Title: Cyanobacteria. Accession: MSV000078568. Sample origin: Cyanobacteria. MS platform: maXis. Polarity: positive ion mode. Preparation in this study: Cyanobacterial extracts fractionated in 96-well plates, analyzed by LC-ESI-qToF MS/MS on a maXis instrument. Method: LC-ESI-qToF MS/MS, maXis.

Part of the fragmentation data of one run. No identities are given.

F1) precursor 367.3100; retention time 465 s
{"peakList": [[116.053,0.49],[156.135,1.00],[157.014,0.57],[172.113,0.94],[175.150,0.47],[201.177,0.48],[204.942,0.60],[220.928,0.51],[222.087,0.54],[223.876,0.53],[232.021,0.54],[236.061,0.45],[243.214,0.48],[252.883,0.47],[259.235,0.69],[285.139,0.57],[285.872,0.46],[293.943,0.46],[297.170,0.53],[301.207,0.46],[319.229,0.48],[324.029,0.47],[324.140,0.62],[326.212,0.49],[327.223,0.56],[328.194,0.45],[328.236,0.52],[334.210,0.61],[343.156,0.49],[343.219,0.95],[344.216,0.53],[364.301,0.52],[365.139,0.83],[365.196,0.97],[365.251,0.77],[365.293,0.46]]}

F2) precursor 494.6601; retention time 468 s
{"peakList": [[124.028,0.38],[141.957,0.31],[149.089,0.30],[155.092,0.40],[183.134,0.29],[191.066,0.31],[205.130,0.36],[218.107,0.30],[219.133,0.35],[220.928,0.33],[226.952,0.66],[227.949,0.35],[246.724,0.35],[255.137,0.31],[262.172,0.29],[263.126,0.40],[288.919,1.00],[309.150,0.49],[312.863,0.31],[328.882,0.33],[331.989,0.32],[332.762,0.50],[372.171,0.29],[380.164,0.33],[387.184,0.37],[395.218,0.36],[411.173,0.37],[413.464,0.29],[414.270,0.33],[422.856,0.30],[424.810,0.34],[428.205,0.32],[429.858,0.30],[451.919,0.35],[460.804,0.44],[492.239,0.30]]}

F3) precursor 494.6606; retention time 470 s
{"peakList": [[139.075,0.41],[140.062,0.34],[158.088,0.39],[158.968,0.38],[166.042,0.40],[186.910,0.33],[200.945,0.44],[226.950,0.98],[240.138,0.33],[247.130,0.50],[249.156,0.33],[266.141,0.37],[276.965,0.36],[278.910,0.40],[281.047,0.35],[282.123,0.38],[288.925,1.00],[297.186,0.47],[310.184,0.43],[341.161,0.37],[341.190,0.37],[356.845,0.53],[362.438,0.40],[362.927,0.43],[363.098,0.43],[367.258,0.37],[389.149,0.36],[409.670,0.44],[424.887,0.36],[437.942,0.37],[448.184,0.40],[453.076,0.45],[457.334,0.39],[473.277,0.37],[492.301,0.34],[492.345,0.48]]}

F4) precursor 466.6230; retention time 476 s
{"peakList": [[95.086,0.31],[147.113,0.33],[166.101,0.32],[179.149,0.38],[221.112,0.28],[267.769,0.36],[288.918,0.28],[314.192,0.29],[326.911,0.28],[336.169,0.28],[353.265,0.44],[354.271,1.00],[362.976,0.36],[369.140,0.32],[372.678,0.30],[387.251,0.25],[396.314,0.28],[404.774,0.26],[419.043,0.29],[419.177,0.28],[419.817,0.32],[429.198,0.35],[430.928,0.28],[436.248,0.33],[442.158,0.31],[443.159,0.29],[450.503,0.37],[463.196,0.33],[464.186,0.27],[464.812,0.29]]}

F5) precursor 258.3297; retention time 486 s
{"peakList": [[111.115,0.77],[113.130,0.70],[117.034,1.00],[132.987,0.52],[133.929,0.65],[140.055,0.54],[151.105,0.58],[157.150,0.51],[162.969,0.56],[174.155,0.78],[178.943,0.77],[178.989,0.58],[179.034,0.67],[183.069,0.64],[183.101,0.91],[185.026,0.62],[185.129,0.68],[185.994,0.61],[192.985,0.68],[199.070,0.56],[203.092,0.70],[211.118,0.55],[223.104,0.75],[226.967,0.74],[230.983,0.41],[254.904,0.54],[256.081,0.62],[256.161,0.62],[256.260,0.85],[256.301,0.72]]}

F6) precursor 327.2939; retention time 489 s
{"peakList": [[107.099,0.22],[138.093,0.16],[139.074,0.19],[195.244,0.16],[201.153,0.17],[225.183,0.16],[249.135,0.15],[251.904,0.17],[259.019,0.17],[263.045,0.16],[265.137,0.17],[265.247,0.17],[279.240,0.19],[280.919,0.17],[281.103,0.20],[285.157,0.16],[285.269,0.19],[286.197,0.19],[286.314,0.28],[287.191,0.21],[291.198,0.15],[299.185,0.18],[303.295,0.19],[307.252,0.16],[309.282,0.25],[325.161,0.36],[325.270,1.00]]}

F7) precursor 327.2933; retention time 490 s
{"peakList": [[107.942,0.30],[108.004,0.30],[131.839,0.26],[133.097,0.27],[138.966,0.26],[155.107,0.37],[181.122,0.27],[183.134,0.25],[184.131,0.24],[186.160,0.29],[192.940,0.26],[207.172,0.26],[208.067,0.37],[261.048,0.28],[263.122,0.26],[271.032,0.36],[275.169,0.27],[281.290,0.25],[285.878,0.28],[286.305,0.49],[287.191,0.33],[290.340,0.24],[307.162,0.24],[308.915,0.29],[325.164,0.17],[325.272,1.00],[325.314,0.24]]}

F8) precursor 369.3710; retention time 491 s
{"peakList": [[122.061,0.08],[140.916,0.08],[148.118,0.08],[179.178,0.08],[180.231,0.08],[183.117,0.09],[209.214,0.11],[268.003,0.12],[281.176,0.14],[299.184,0.17],[304.308,0.08],[311.291,0.09],[317.193,0.09],[327.227,1.00],[328.232,0.51],[330.250,0.10],[345.239,0.38],[346.247,0.20],[346.892,0.13],[351.272,0.10],[367.184,0.09]]}

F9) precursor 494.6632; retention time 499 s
{"peakList": [[134.017,0.30],[162.933,0.27],[204.961,0.24],[220.933,0.30],[226.950,1.00],[237.164,0.31],[240.066,0.29],[261.897,0.38],[262.058,0.29],[271.959,0.31],[282.894,0.28],[288.919,0.46],[296.235,0.31],[303.222,0.26],[310.985,0.30],[311.168,0.31],[325.253,0.26],[339.049,0.27],[355.108,0.34],[356.914,0.24],[357.889,0.33],[362.944,0.27],[378.856,0.26],[381.296,0.29],[390.919,0.28],[410.276,0.31],[424.846,0.31],[424.948,0.27],[429.225,0.26],[442.884,0.25],[454.175,0.33],[460.794,0.27],[463.138,0.38],[464.728,0.27],[467.753,0.26],[470.180,0.26]]}

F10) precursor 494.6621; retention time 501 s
{"peakList": [[177.124,0.40],[182.934,0.34],[187.083,0.30],[194.020,0.36],[201.054,0.37],[202.997,0.36],[212.131,0.44],[226.949,1.00],[235.130,0.71],[237.109,0.31],[270.311,0.34],[285.127,0.30],[288.917,0.76],[289.925,0.29],[290.977,0.35],[295.201,0.30],[312.833,0.31],[335.992,0.36],[341.181,0.31],[356.230,0.38],[363.133,0.35],[363.934,0.34],[385.254,0.33],[393.248,0.34],[398.431,0.38],[403.823,0.37],[424.895,0.61],[429.208,0.40],[429.794,0.34],[461.930,0.31],[465.393,0.35],[469.045,0.32],[492.333,0.38],[492.377,0.31],[492.519,0.30],[492.797,0.31]]}

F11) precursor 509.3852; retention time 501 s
{"peakList": [[152.070,0.73],[154.052,1.00],[157.023,1.00],[158.972,0.88],[220.925,0.48],[226.952,0.87],[288.920,0.62],[341.265,0.90],[385.852,0.65],[440.145,0.73],[462.825,0.75],[463.210,0.75],[463.806,0.60],[477.065,1.00],[491.005,0.63],[507.129,0.70],[507.197,0.70],[507.322,0.58]]}

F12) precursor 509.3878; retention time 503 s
{"peakList": [[190.018,0.71],[196.054,0.81],[220.933,0.92],[231.059,0.79],[239.065,0.69],[241.091,0.75],[248.062,0.83],[259.086,0.75],[276.064,1.00],[288.912,0.69],[304.891,0.98],[311.016,0.67],[359.000,0.81],[371.152,0.75],[373.887,0.71],[387.241,0.71],[440.872,0.92],[446.123,0.71],[452.086,0.83],[474.296,0.75],[507.336,0.87]]}

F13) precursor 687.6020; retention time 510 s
{"peakList": [[79.899,0.06],[220.933,0.06],[226.947,0.07],[228.050,0.10],[231.916,0.06],[235.161,0.08],[245.116,0.06],[249.183,0.07],[251.907,0.09],[269.177,0.07],[300.908,0.07],[315.069,0.06],[350.891,0.07],[355.226,1.00],[356.229,0.15],[357.144,0.06],[357.226,0.17],[358.230,0.11],[388.194,0.07],[416.865,0.07],[486.892,0.10],[486.966,0.08],[500.346,0.07],[547.315,0.06],[552.837,0.06],[562.711,0.07],[620.230,0.06],[621.153,0.09],[639.750,0.06],[645.456,0.07],[647.333,0.06],[651.415,0.07],[653.291,0.07],[684.411,0.07],[685.400,0.06],[685.436,0.09]]}

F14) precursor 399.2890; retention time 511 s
{"peakList": [[122.074,0.75],[130.158,0.62],[148.000,0.58],[156.140,0.72],[177.127,0.56],[184.015,0.56],[230.072,0.60],[235.043,0.85],[241.973,0.61],[260.832,0.56],[263.132,0.60],[266.247,0.61],[268.254,0.57],[272.078,0.57],[277.972,0.56],[283.259,0.68],[286.302,0.62],[287.202,0.62],[287.316,0.83],[292.844,0.68],[328.268,0.68],[329.087,0.57],[342.672,0.78],[347.315,0.83],[349.164,0.60],[353.869,0.82],[355.229,0.58],[357.197,0.56],[357.231,0.62],[361.070,0.94],[362.342,0.72],[380.233,0.62],[380.351,1.00],[392.862,0.64],[397.194,0.60],[397.225,0.72]]}

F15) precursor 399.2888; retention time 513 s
{"peakList": [[65.977,0.31],[111.118,0.34],[119.871,0.30],[130.161,0.57],[155.178,0.39],[156.133,0.47],[179.130,0.34],[181.125,0.28],[183.929,0.34],[193.228,0.32],[224.113,0.29],[231.977,0.36],[237.996,0.32],[243.068,0.63],[247.251,0.30],[254.060,0.47],[270.874,0.31],[284.258,0.30],[286.898,0.37],[288.910,0.28],[300.764,0.28],[302.308,0.28],[338.148,0.33],[339.177,0.41],[340.186,0.31],[343.877,0.35],[344.938,0.33],[350.910,0.28],[355.101,0.28],[357.194,0.32],[361.690,0.30],[364.355,1.00],[372.204,0.31],[380.354,0.37],[381.357,0.61],[397.185,0.41]]}

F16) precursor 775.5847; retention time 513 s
{"peakList": [[60.033,0.06],[158.963,0.06],[177.090,0.08],[210.089,0.06],[220.945,0.08],[227.954,0.06],[288.992,0.05],[292.201,0.06],[324.945,0.07],[350.869,0.07],[356.235,0.06],[357.148,0.05],[374.927,0.08],[399.209,1.00],[399.262,0.05],[400.211,0.21],[401.211,0.10],[402.239,0.06],[403.109,0.08],[432.100,0.06],[468.046,0.06],[471.117,0.08],[502.793,0.06],[525.073,0.07],[535.352,0.07],[575.778,0.07],[578.757,0.05],[641.065,0.06],[642.814,0.06],[650.339,0.06],[654.772,0.05],[660.237,0.06],[669.736,0.05],[707.261,0.07],[745.298,0.06],[751.810,0.06]]}

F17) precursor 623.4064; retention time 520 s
{"peakList": [[45.041,0.26],[155.968,0.18],[221.123,0.18],[263.129,0.18],[263.872,0.19],[280.057,0.21],[291.144,0.18],[329.810,0.18],[350.866,0.18],[350.914,0.18],[352.897,0.38],[380.761,0.22],[418.883,0.21],[419.099,0.19],[461.227,0.21],[475.204,0.19],[479.221,0.21],[486.233,0.29],[489.205,0.19],[531.228,0.52],[549.245,1.00],[550.251,0.33],[550.342,0.19],[551.248,0.37],[551.893,0.21],[559.228,0.42],[563.270,0.18],[564.853,0.18],[578.969,0.19],[579.074,0.21],[586.863,0.19],[591.262,0.38],[592.267,0.33],[620.385,0.21],[621.399,0.22],[621.872,0.20]]}

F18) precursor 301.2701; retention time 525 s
{"peakList": [[103.073,0.19],[105.077,0.27],[107.081,0.20],[117.086,0.27],[123.116,0.21],[124.123,0.25],[136.022,0.19],[138.140,0.27],[155.181,0.26],[167.041,0.24],[195.145,0.24],[210.203,0.30],[240.236,0.25],[257.249,0.53],[258.249,1.00],[274.144,0.19],[276.262,0.22],[296.103,0.22]]}

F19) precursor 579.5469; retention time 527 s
{"peakList": [[82.914,0.03],[86.112,0.02],[133.104,0.03],[140.034,0.03],[161.039,0.02],[207.058,0.02],[220.958,0.02],[221.067,0.02],[228.030,0.02],[248.054,0.05],[254.279,0.02],[266.061,0.06],[268.134,0.03],[292.188,0.03],[299.093,0.02],[301.120,0.03],[301.173,0.03],[301.211,1.00],[302.214,0.19],[310.316,0.02],[313.159,0.03],[329.178,0.02],[334.086,0.04],[348.109,0.02],[412.966,0.02],[442.283,0.03],[450.258,0.02],[453.232,0.02],[460.309,0.03],[461.689,0.03],[508.303,0.05],[509.302,0.06],[525.326,0.03],[572.485,0.03],[576.353,0.03],[577.348,0.04]]}

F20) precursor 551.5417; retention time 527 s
{"peakList": [[223.064,0.04],[226.063,0.04],[257.250,0.11],[261.051,0.06],[276.226,0.05],[276.731,0.05],[285.222,0.04],[286.234,0.05],[294.359,0.05],[295.193,0.27],[301.211,1.00],[301.277,0.05],[302.219,0.19],[313.207,0.52],[317.186,0.04],[319.156,0.05],[331.216,0.22],[371.117,0.05],[401.661,0.05],[404.343,0.05],[404.830,0.04],[405.342,0.04],[413.343,0.09],[413.848,0.09],[414.354,0.04],[414.841,0.04],[418.904,0.05],[422.350,0.11],[422.852,0.07],[423.370,0.10],[429.318,0.05],[483.820,0.05],[511.047,0.04],[527.106,0.05],[539.843,0.05],[548.835,0.04]]}

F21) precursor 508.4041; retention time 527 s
{"peakList": [[125.094,0.26],[150.014,0.29],[151.921,0.30],[157.066,0.28],[158.020,0.23],[158.957,0.25],[173.132,0.24],[174.090,1.00],[175.099,0.28],[186.088,0.51],[231.018,0.25],[239.237,0.65],[240.137,0.85],[247.080,0.25],[251.087,0.27],[251.110,0.33],[257.248,0.59],[268.135,0.65],[269.146,0.34],[278.205,0.26],[286.158,0.24],[290.110,0.28],[306.099,0.25],[339.288,0.24],[341.259,0.34],[415.218,0.38],[424.146,0.30],[439.237,0.24],[444.160,0.26],[445.167,0.30],[464.215,0.30],[467.310,0.24],[484.104,0.32],[489.355,0.26],[498.435,0.28],[506.339,0.52]]}

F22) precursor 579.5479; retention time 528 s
{"peakList": [[177.109,0.05],[178.090,0.03],[196.074,0.03],[201.989,0.04],[214.882,0.04],[219.174,0.04],[237.107,0.03],[240.079,0.05],[250.063,0.04],[257.248,0.03],[263.123,0.04],[272.912,0.04],[279.221,0.04],[301.140,0.04],[301.211,1.00],[302.214,0.18],[324.242,0.05],[334.095,0.03],[368.291,0.04],[381.254,0.04],[397.281,0.03],[404.160,0.03],[406.404,0.04],[508.296,0.05],[508.355,0.04],[509.300,0.10],[533.342,0.03],[536.264,0.04],[558.343,0.04],[559.384,0.03],[560.350,0.04],[562.311,0.03],[570.234,0.04],[576.524,0.03],[577.334,0.06],[577.387,0.06]]}

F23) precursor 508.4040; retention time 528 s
{"peakList": [[123.118,0.33],[141.166,0.30],[174.093,0.49],[184.885,0.32],[186.085,0.77],[196.072,0.33],[197.076,0.28],[198.074,0.26],[209.110,0.32],[212.149,0.27],[214.076,0.23],[218.077,0.40],[239.237,0.57],[241.129,0.23],[243.151,0.27],[245.063,0.23],[257.247,1.00],[258.146,0.23],[268.131,0.49],[268.156,0.23],[269.125,0.29],[275.258,0.23],[290.109,0.26],[293.345,0.32],[301.223,0.31],[327.216,0.24],[340.352,0.31],[353.240,0.41],[369.216,0.26],[436.301,0.24],[437.170,0.31],[443.178,0.29],[467.343,0.23],[469.184,0.27],[488.316,0.33],[505.228,0.25]]}

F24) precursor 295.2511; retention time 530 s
{"peakList": [[95.087,0.06],[97.099,0.06],[113.136,0.05],[117.091,0.06],[123.114,0.04],[135.049,0.04],[137.129,0.06],[142.121,0.05],[145.094,0.05],[145.122,0.04],[149.133,0.06],[158.965,0.06],[160.138,0.05],[161.129,0.06],[162.124,0.06],[163.150,0.06],[165.167,0.06],[173.153,0.10],[180.047,0.04],[182.897,0.07],[187.174,0.06],[214.177,0.06],[221.222,0.04],[226.940,0.06],[239.236,0.29],[256.183,0.07],[256.263,0.06],[257.247,1.00],[259.760,0.04],[275.251,0.13],[275.261,0.04],[281.343,0.05],[293.137,0.05],[293.174,0.06],[293.251,0.06]]}

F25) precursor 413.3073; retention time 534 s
{"peakList": [[132.984,0.07],[142.156,0.07],[150.971,0.08],[159.962,0.06],[166.180,0.07],[195.042,0.08],[202.168,0.09],[214.037,0.06],[222.184,0.07],[225.115,0.07],[240.206,0.07],[265.948,0.09],[266.169,0.08],[272.245,0.09],[301.210,1.00],[302.212,0.29],[313.218,0.08],[326.119,0.07],[328.935,0.08],[330.178,0.07],[349.231,0.07],[351.097,0.07],[352.298,0.07],[355.886,0.08],[360.726,0.07],[361.305,0.07],[362.157,0.08],[368.066,0.08],[371.160,0.07],[372.919,0.07],[382.845,0.09],[388.210,0.07],[390.720,0.07],[410.656,0.07],[411.266,0.07],[411.308,0.08]]}

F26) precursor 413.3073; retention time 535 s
{"peakList": [[96.000,0.07],[129.975,0.06],[132.082,0.07],[136.982,0.06],[140.043,0.07],[200.090,0.06],[215.063,0.09],[231.208,0.06],[235.125,0.08],[256.996,0.06],[257.191,0.06],[278.925,0.07],[284.335,0.06],[295.195,0.06],[297.192,0.06],[299.237,0.07],[301.171,0.08],[301.208,1.00],[301.260,0.10],[302.214,0.06],[310.154,0.07],[315.225,0.06],[332.253,0.06],[339.192,0.07],[345.210,0.09],[346.951,0.06],[352.156,0.06],[371.162,0.19],[371.221,0.07],[373.160,0.07],[380.718,0.09],[391.270,0.07],[395.381,0.08],[408.215,0.07],[411.282,0.06],[411.325,0.14]]}

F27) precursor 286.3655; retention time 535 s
{"peakList": [[137.906,0.45],[155.176,0.34],[158.117,0.34],[220.937,0.51],[268.302,0.24],[269.210,0.37],[276.117,0.35],[284.297,1.00]]}

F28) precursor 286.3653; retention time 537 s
{"peakList": [[99.087,0.03],[106.082,0.03],[113.059,0.04],[113.132,0.03],[123.118,0.03],[125.098,0.03],[125.945,0.04],[135.113,0.03],[149.145,0.03],[172.167,0.03],[185.080,0.03],[189.120,0.03],[191.062,0.03],[197.156,0.03],[204.144,0.03],[209.217,0.03],[215.203,0.04],[216.917,0.03],[220.929,0.03],[243.144,0.04],[245.147,0.03],[251.065,0.04],[262.896,0.03],[268.295,0.03],[271.330,0.03],[283.778,0.03],[284.194,0.03],[284.248,0.03],[284.293,1.00]]}

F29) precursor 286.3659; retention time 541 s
{"peakList": [[56.891,0.11],[90.929,0.12],[93.946,0.11],[151.083,0.13],[167.991,0.14],[184.886,0.10],[216.926,0.10],[220.932,0.22],[226.215,0.12],[231.126,0.11],[236.014,0.11],[243.883,0.11],[245.867,0.12],[248.247,0.16],[258.225,0.13],[264.114,0.16],[268.295,0.24],[270.275,0.11],[271.245,0.13],[283.705,0.11],[284.292,1.00]]}

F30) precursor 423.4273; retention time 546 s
{"peakList": [[139.095,0.45],[167.002,0.41],[188.024,0.37],[200.950,0.32],[216.916,0.44],[220.932,0.87],[222.751,0.35],[226.940,0.41],[231.099,0.42],[233.207,0.39],[237.162,0.47],[257.258,0.37],[262.052,0.49],[276.127,0.46],[284.047,0.43],[288.921,0.99],[295.193,0.54],[308.296,0.35],[309.153,0.40],[311.252,0.45],[313.207,1.00],[314.203,0.64],[318.119,0.41],[331.214,0.72],[332.210,0.33],[342.195,0.39],[359.206,0.48],[362.043,0.39],[381.303,0.34],[385.179,0.42],[385.236,0.54],[396.242,0.37],[401.189,0.47],[405.334,0.53],[411.366,0.35],[421.228,0.58]]}

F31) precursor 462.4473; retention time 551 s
{"peakList": [[97.069,0.32],[140.064,0.41],[141.075,0.33],[168.067,1.00],[174.954,0.30],[176.112,0.30],[187.065,0.38],[209.114,0.37],[226.948,0.28],[235.241,0.28],[246.120,0.27],[308.747,0.37],[317.303,0.28],[327.231,0.43],[346.118,0.32],[363.184,0.33],[438.207,0.28],[460.270,0.27]]}

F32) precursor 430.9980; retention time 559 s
{"peakList": [[135.113,0.12],[158.963,0.25],[224.933,0.16],[226.950,1.00],[227.945,0.12],[244.138,0.12],[252.875,0.11],[263.177,0.11],[273.110,0.11],[290.248,0.13],[311.286,0.12],[312.145,0.10],[313.294,0.12],[320.866,0.10],[333.957,0.11],[338.093,0.10],[339.097,0.14],[345.233,0.11],[354.131,0.14],[361.316,0.14],[362.922,0.13],[366.174,0.11],[370.229,0.11],[387.234,0.11],[391.325,0.14],[392.267,0.10],[410.308,0.13],[413.269,0.19],[415.315,0.10],[416.763,0.13],[428.289,0.11],[428.734,0.11],[429.254,0.18],[429.292,0.27]]}

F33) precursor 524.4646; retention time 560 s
{"peakList": [[151.081,0.05],[196.071,0.05],[214.148,0.12],[226.949,0.08],[242.177,0.08],[243.185,0.09],[250.876,0.05],[270.315,0.05],[288.927,0.05],[296.153,0.06],[305.243,0.06],[320.868,0.05],[362.444,0.07],[384.224,0.07],[388.833,0.05],[438.227,0.06],[456.822,0.06],[496.108,0.07],[520.691,0.06],[521.572,0.06],[521.845,0.06],[521.886,0.05],[522.380,0.06],[522.596,1.00]]}

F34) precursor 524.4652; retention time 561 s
{"peakList": [[171.043,0.08],[185.129,0.11],[252.875,0.06],[270.303,0.08],[271.313,0.07],[324.152,0.07],[369.728,0.08],[390.986,0.07],[414.766,0.10],[441.855,0.08],[456.839,0.06],[480.262,0.05],[495.323,0.09],[522.208,0.07],[522.377,0.08],[522.594,1.00],[522.804,0.07]]}

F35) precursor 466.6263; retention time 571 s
{"peakList": [[188.232,0.35],[193.093,0.42],[214.256,0.90],[240.273,0.40],[242.281,1.00],[243.284,0.74],[245.275,0.36],[247.167,0.44],[270.321,0.47],[288.934,0.52],[306.736,0.53],[334.215,0.73],[351.313,0.38],[354.843,0.49],[358.994,0.51],[379.764,0.51],[397.884,0.43],[399.247,0.37],[400.226,0.45],[401.224,0.45],[437.695,0.37],[443.468,0.36],[447.778,0.41],[448.793,0.43],[454.066,0.50],[457.418,0.37],[459.143,0.39],[463.259,0.50],[464.969,0.49]]}

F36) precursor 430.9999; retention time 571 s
{"peakList": [[65.033,0.08],[90.976,0.08],[107.964,0.10],[158.962,0.06],[161.099,0.12],[184.891,0.09],[226.950,1.00],[227.950,0.08],[246.876,0.09],[250.885,0.08],[264.865,0.09],[277.044,0.08],[284.278,0.10],[285.175,0.07],[287.178,0.10],[306.224,0.07],[320.298,0.08],[328.203,0.09],[329.238,0.07],[334.303,0.08],[351.989,0.09],[363.256,0.09],[373.107,0.10],[387.156,0.09],[387.195,0.09],[391.101,0.08],[393.322,0.09],[395.332,0.09],[399.147,0.07],[409.294,0.09],[411.324,0.11],[416.142,0.08],[429.270,0.09],[429.335,0.29]]}

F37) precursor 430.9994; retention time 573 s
{"peakList": [[138.032,0.07],[158.961,0.15],[174.098,0.10],[175.144,0.07],[184.883,0.07],[224.933,0.09],[226.950,1.00],[227.951,0.09],[236.194,0.08],[252.885,0.09],[263.116,0.07],[267.248,0.07],[294.191,0.08],[294.941,0.08],[310.894,0.06],[317.140,0.09],[327.004,0.08],[334.302,0.08],[335.318,0.09],[358.195,0.08],[362.930,0.14],[371.280,0.06],[382.841,0.08],[383.367,0.06],[387.266,0.08],[389.705,0.07],[393.691,0.07],[395.415,0.08],[397.007,0.07],[398.801,0.07],[411.317,0.06],[425.216,0.09],[427.455,0.06],[428.723,0.07],[429.321,0.13]]}

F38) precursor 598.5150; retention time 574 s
{"peakList": [[195.066,0.75],[198.955,0.75],[211.081,0.77],[218.915,0.85],[220.940,0.77],[226.949,1.00],[238.964,0.98],[245.156,0.68],[262.926,0.77],[289.967,0.79],[306.890,0.98],[330.989,0.79],[346.166,0.70],[382.939,0.87],[386.240,0.75],[430.914,0.58],[473.301,0.68],[483.784,0.81],[531.178,0.89],[537.048,0.89],[566.921,0.74],[577.532,0.66],[587.007,0.75],[587.267,0.75],[587.894,0.83],[588.401,0.96],[595.446,0.79],[595.910,0.70],[596.433,0.79],[596.923,0.75],[598.514,0.94]]}

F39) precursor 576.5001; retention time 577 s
{"peakList": [[165.125,0.33],[177.113,0.33],[219.091,0.28],[226.950,0.30],[239.977,0.23],[302.855,0.28],[306.888,0.23],[307.936,0.24],[351.197,0.25],[371.160,0.24],[378.904,0.34],[381.292,0.25],[426.311,0.22],[430.907,0.25],[439.248,1.00],[439.741,0.36],[442.862,0.27],[466.803,0.24],[492.824,0.23],[493.058,0.22],[495.558,0.24],[506.852,0.21],[507.116,0.29],[508.973,0.26],[528.782,0.23],[529.295,0.22],[533.240,0.26],[533.934,0.23],[565.415,0.28],[570.713,0.23],[573.406,0.70],[573.783,0.37],[573.905,0.47],[574.406,0.63],[574.456,0.23],[574.527,0.21]]}

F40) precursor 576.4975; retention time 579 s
{"peakList": [[158.964,0.54],[226.952,0.76],[226.988,0.39],[238.909,0.34],[240.008,0.35],[243.151,0.50],[274.048,0.46],[304.896,0.37],[306.895,0.34],[325.218,0.32],[336.920,0.32],[345.164,0.42],[361.892,0.48],[390.850,0.37],[439.156,0.27],[442.875,0.48],[444.852,0.27],[460.885,0.34],[481.293,0.37],[490.897,0.32],[505.331,0.40],[507.133,0.37],[517.853,0.39],[532.996,0.32],[534.257,0.37],[559.371,0.32],[565.388,0.34],[572.256,0.33],[573.350,0.37],[573.406,1.00],[573.866,0.36],[573.912,0.41],[574.090,0.33],[574.393,0.79],[574.476,0.42],[574.510,0.34]]}
